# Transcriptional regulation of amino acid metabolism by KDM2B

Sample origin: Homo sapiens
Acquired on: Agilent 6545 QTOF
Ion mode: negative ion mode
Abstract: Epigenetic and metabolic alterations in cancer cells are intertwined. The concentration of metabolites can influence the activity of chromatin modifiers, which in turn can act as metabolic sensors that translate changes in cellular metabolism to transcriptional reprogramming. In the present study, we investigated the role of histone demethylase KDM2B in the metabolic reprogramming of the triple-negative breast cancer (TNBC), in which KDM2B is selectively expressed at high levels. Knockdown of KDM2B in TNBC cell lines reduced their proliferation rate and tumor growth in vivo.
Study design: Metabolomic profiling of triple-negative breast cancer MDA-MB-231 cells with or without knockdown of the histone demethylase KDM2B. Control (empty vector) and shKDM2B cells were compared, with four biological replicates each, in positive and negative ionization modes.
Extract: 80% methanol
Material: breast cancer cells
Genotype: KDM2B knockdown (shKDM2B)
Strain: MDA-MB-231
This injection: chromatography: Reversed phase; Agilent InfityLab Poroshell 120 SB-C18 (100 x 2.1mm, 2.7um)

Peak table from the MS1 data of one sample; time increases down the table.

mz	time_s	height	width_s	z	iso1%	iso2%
786.8416	64	3.1e5	3	1	44	-
838.8528	64	3.0e5	3	1	36	-
645.8876	64	2.9e5	3	2	45	-
857.8410	64	2.7e5	3	-	-	-
951.8317	64	2.4e5	3	-	-	-
782.3628	64	2.4e5	3	-	-	-
442.8939	64	2.2e5	3	-	-	-
748.3713	64	2.2e5	3	2	94	-
816.3567	64	2.0e5	3	-	-	-
611.8935	64	1.7e5	3	-	-	-
884.3449	64	1.3e5	3	2	67	-
722.3641	64	1.3e5	3	-	-	-
688.3707	64	9.3e4	3	-	-	-
772.8660	64	8.9e4	3	-	-	-
754.8838	64	3.0e5	3	-	-	-
653.8776	64	2.8e5	3	-	-	-
925.8251	64	2.1e5	3	-	-	-
895.8436	64	1.9e5	2	-	-	-
733.8616	64	1.6e5	3	-	-	-
801.8488	64	1.1e5	2	-	-	-
869.8368	64	9.2e4	3	-	-	-
776.8478	64	9.2e4	3	-	-	-
810.8399	64	8.9e4	3	-	-	-
654.3778	64	8.6e4	3	-	-	-
128.9583	65	2.2e5	4	-	-	-
196.9460	65	1.1e5	3	-	-	-
134.9421	67	2.9e5	3	-	-	-
148.9487	67	9.9e4	3	-	-	-
499.6772	68	3.4e5	5	-	-	-
409.7445	68	2.7e5	2	-	-	-
438.7226	68	2.5e5	6	-	-	-
383.7593	68	1.9e5	3	-	-	-
447.7083	68	1.2e5	5	-	-	-
527.6575	68	3.2e5	6	-	-	-
405.7167	70	2.4e5	5	-	-	-
609.5711	70	1.8e5	3	-	-	-
836.4181	70	1.7e5	4	-	-	-
758.4920	70	1.3e5	4	-	-	-
608.5952	70	1.1e5	3	-	-	-
732.5088	70	1.0e5	3	-	-	-
663.5351	70	9.5e4	3	-	-	-
124.9632	70	9.3e4	7	-	-	-
581.5922	71	3.6e5	4	-	-	-
380.7408	71	3.3e5	3	-	-	-
379.7423	71	3.3e5	5	-	-	-
704.5311	71	2.8e5	5	-	-	-
684.5425	71	2.7e5	3	-	-	-
378.7429	71	2.3e5	3	-	-	-
659.5420	71	2.1e5	4	-	-	-
612.5657	71	2.1e5	3	-	-	-
633.5570	71	2.1e5	4	-	-	-
776.4607	71	1.9e5	3	-	-	-
495.6499	71	1.9e5	5	-	-	-
691.5152	71	1.8e5	3	-	-	-
694.4809	71	1.8e5	4	-	-	-
407.7132	71	1.8e5	4	-	-	-
349.7635	71	1.8e5	4	-	-	-
748.4732	71	1.7e5	3	-	-	-
550.6370	71	1.6e5	3	-	-	-
424.7182	71	1.6e5	4	-	-	-
467.6781	71	1.6e5	3	-	-	-
535.6452	71	1.5e5	5	-	-	-
970.2957	71	1.4e5	3	-	-	-
118.9293	71	1.4e5	3	-	-	-
779.4488	71	1.3e5	3	-	-	-
593.6035	71	1.3e5	5	-	-	-
716.5062	71	1.1e5	3	-	-	-
805.4372	71	1.1e5	2	-	-	-
577.6182	71	9.6e4	3	-	-	-
680.5021	72	3.6e5	3	-	-	-
523.6310	72	3.6e5	5	-	-	-
790.4311	72	3.5e5	3	-	-	-
166.8593	72	3.4e5	6	-	-	-
674.5100	72	3.3e5	3	-	-	-
808.4009	72	3.2e5	3	-	-	-
660.5460	72	3.2e5	5	-	-	-
414.7355	72	2.9e5	4	-	-	-
497.6797	72	2.9e5	6	-	-	-
492.6549	72	2.9e5	5	-	-	-
426.7103	72	2.8e5	3	-	-	-
611.5677	72	2.8e5	4	-	-	-
553.6094	72	2.8e5	5	-	-	-
615.5930	72	2.7e5	3	-	-	-
551.6122	72	2.7e5	4	-	-	-
634.5237	72	2.7e5	3	-	-	-
662.5438	72	2.6e5	5	-	-	-
631.5612	72	2.6e5	3	-	-	-
721.4952	72	2.6e5	3	-	-	-
600.5931	72	2.5e5	5	-	-	-
521.6328	72	2.5e5	3	-	-	-
531.6128	72	2.5e5	3	-	-	-
636.5213	72	2.5e5	4	-	-	-
778.4561	72	2.5e5	3	-	-	-
661.5381	72	2.4e5	4	-	-	-
718.5051	72	2.3e5	3	-	-	-
760.4902	72	2.3e5	5	-	-	-
583.5872	72	2.2e5	4	-	-	-
649.5264	72	2.2e5	3	-	-	-
605.5771	72	2.1e5	3	-	-	-
483.6688	72	2.1e5	5	-	-	-
